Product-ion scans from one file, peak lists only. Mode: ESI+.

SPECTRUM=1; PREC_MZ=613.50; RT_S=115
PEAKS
> 202.8852 0.02
> 355.0792 0.82
> 356.0760 0.02
> 409.1127 0.04
> 466.1302 0.06
> 484.1284 1.00
> 485.1465 0.04
> 538.1413 0.02
> 573.2382 0.02
> 595.1834 0.10
> 596.1878 0.01

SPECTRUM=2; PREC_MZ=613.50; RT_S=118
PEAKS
> 167.9171 0.01
> 355.0790 0.81
> 356.0472 0.04
> 409.0934 0.04
> 466.1181 0.04
> 484.1313 1.00
> 485.1463 0.04
> 538.1447 0.02
> 595.1072 0.10
> 596.1364 0.01

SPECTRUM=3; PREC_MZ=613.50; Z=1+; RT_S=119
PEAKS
> 202.8731 0.03
> 211.2464 0.01
> 215.8722 0.01
> 217.2402 0.01
> 219.9328 0.02
> 230.9208 0.01
> 288.0290 0.02
> 301.8991 0.01
> 355.0802 1.00
> 356.0797 0.09
> 357.1015 0.01
> 409.0671 0.06
> 466.1259 0.13
> 467.1241 0.02
> 484.1336 0.62
> 485.1292 0.11
> 538.1525 0.02
> 573.1539 0.02
> 586.4787 0.02
> 595.1177 0.07
> 598.7111 0.02
> 604.2897 0.02

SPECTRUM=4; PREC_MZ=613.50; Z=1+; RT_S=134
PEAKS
> 167.8883 0.01
> 169.0878 0.01
> 211.1189 0.01
> 253.2142 0.01
> 270.0822 0.01
> 288.0704 0.01
> 307.3405 0.01
> 335.9340 0.01
> 336.9867 0.01
> 355.0801 1.00
> 356.0744 0.09
> 409.0998 0.05
> 466.1276 0.12
> 467.1589 0.02
> 484.1282 0.62
> 485.1357 0.11
> 486.2614 0.01
> 536.2850 0.01
> 538.1562 0.02
> 573.1435 0.02
> 586.4281 0.01
> 594.5460 0.01
> 595.1700 0.06

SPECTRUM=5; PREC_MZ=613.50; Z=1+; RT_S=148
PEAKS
> 167.8068 0.01
> 202.8014 0.02
> 220.2501 0.01
> 288.2286 0.01
> 355.0796 1.00
> 356.0887 0.08
> 409.0966 0.04
> 466.1180 0.08
> 467.0646 0.01
> 484.1340 0.80
> 485.1406 0.10
> 538.1360 0.02
> 573.2194 0.01
> 586.3257 0.01
> 595.1613 0.06

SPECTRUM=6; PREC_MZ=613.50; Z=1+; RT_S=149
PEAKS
> 182.2234 0.01
> 193.8947 0.01
> 202.8418 0.02
> 203.8721 0.02
> 212.2340 0.01
> 288.0220 0.02
> 355.0804 1.00
> 356.0816 0.09
> 409.1172 0.05
> 437.1947 0.01
> 466.1246 0.12
> 467.1123 0.02
> 484.1288 0.62
> 485.1407 0.12
> 521.3159 0.01
> 536.2296 0.01
> 538.2013 0.02
> 573.1799 0.02
> 586.3459 0.01
> 595.1624 0.05

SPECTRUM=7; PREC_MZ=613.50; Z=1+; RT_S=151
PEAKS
> 182.0731 0.01
> 186.0415 0.01
> 187.0412 0.01
> 202.7723 0.05
> 206.8315 0.01
> 218.9852 0.02
> 220.8672 0.01
> 235.1275 0.01
> 240.8441 0.01
> 283.7545 0.01
> 288.0713 0.01
> 355.0803 1.00
> 356.0749 0.09
> 357.1159 0.01
> 391.1757 0.01
> 409.1166 0.05
> 466.1205 0.12
> 467.0705 0.02
> 484.1280 0.60
> 485.1360 0.12
> 486.1396 0.01
> 538.1526 0.02
> 572.9481 0.03
> 580.0300 0.02
> 586.3065 0.02
> 595.1652 0.06
> 604.2301 0.01
> 605.7309 0.01

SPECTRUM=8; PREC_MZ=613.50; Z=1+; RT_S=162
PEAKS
> 202.8508 0.02
> 209.0523 0.01
> 271.7805 0.01
> 288.1064 0.01
> 355.0804 1.00
> 356.0859 0.08
> 392.0945 0.01
> 409.1152 0.05
> 466.1215 0.11
> 467.0655 0.02
> 475.4211 0.01
> 484.1295 0.62
> 485.1407 0.11
> 538.1563 0.01
> 573.1818 0.02
> 576.1844 0.01
> 586.3892 0.01
> 595.1697 0.05

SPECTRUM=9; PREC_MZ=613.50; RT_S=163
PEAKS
> 304.1672 0.01
> 355.0775 0.79
> 356.0811 0.03
> 409.0913 0.03
> 466.1259 0.05
> 484.1279 1.00
> 485.1318 0.02
> 538.1447 0.02
> 573.1566 0.01
> 576.4391 0.01
> 595.1715 0.10
> 604.3659 0.01

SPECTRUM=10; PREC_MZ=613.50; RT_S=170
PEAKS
> 202.8802 0.02
> 355.0786 0.80
> 356.1051 0.02
> 409.0924 0.04
> 466.1272 0.06
> 484.1308 1.00
> 485.1346 0.04
> 538.1145 0.02
> 573.1148 0.01
> 595.1749 0.10
> 598.4055 0.01
> 604.2036 0.01

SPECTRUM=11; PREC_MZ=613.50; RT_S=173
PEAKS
> 195.7711 0.01
> 202.8483 0.02
> 355.0797 0.81
> 356.0718 0.02
> 409.0846 0.04
> 466.1180 0.06
> 484.1307 1.00
> 485.1319 0.02
> 538.1187 0.02
> 573.2504 0.02
> 595.1680 0.10

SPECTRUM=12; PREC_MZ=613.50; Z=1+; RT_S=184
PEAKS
> 187.8571 0.01
> 202.8432 0.02
> 355.0789 0.82
> 356.0756 0.04
> 409.0908 0.04
> 466.1181 0.05
> 484.1309 1.00
> 485.1332 0.05
> 538.1257 0.02
> 573.0788 0.03
> 586.2927 0.02
> 595.1717 0.10
> 596.1069 0.01

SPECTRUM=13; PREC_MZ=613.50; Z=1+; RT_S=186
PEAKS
> 167.8143 0.02
> 168.9038 0.03
> 182.0840 0.02
> 183.1321 0.02
> 191.1409 0.02
> 201.2299 0.03
> 202.8994 0.05
> 207.9504 0.02
> 263.0005 0.02
> 301.2914 0.02
> 326.8825 0.02
> 337.0904 0.02
> 355.0814 1.00
> 356.0961 0.11
> 357.0950 0.04
> 372.9358 0.02
> 409.0999 0.06
> 466.1144 0.12
> 467.0221 0.02
> 484.1283 0.68
> 485.1355 0.15
> 486.1339 0.03
> 503.3646 0.02
> 538.1437 0.02
> 569.9601 0.02
> 573.0641 0.04
> 586.1393 0.03
> 595.1606 0.10

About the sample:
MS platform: LTQ FT
This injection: run type: standard; method: nanoDESI, FT MS2
Data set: mouse embryo nanoDESI PNAS2013 -- raw Thermo files
MassIVE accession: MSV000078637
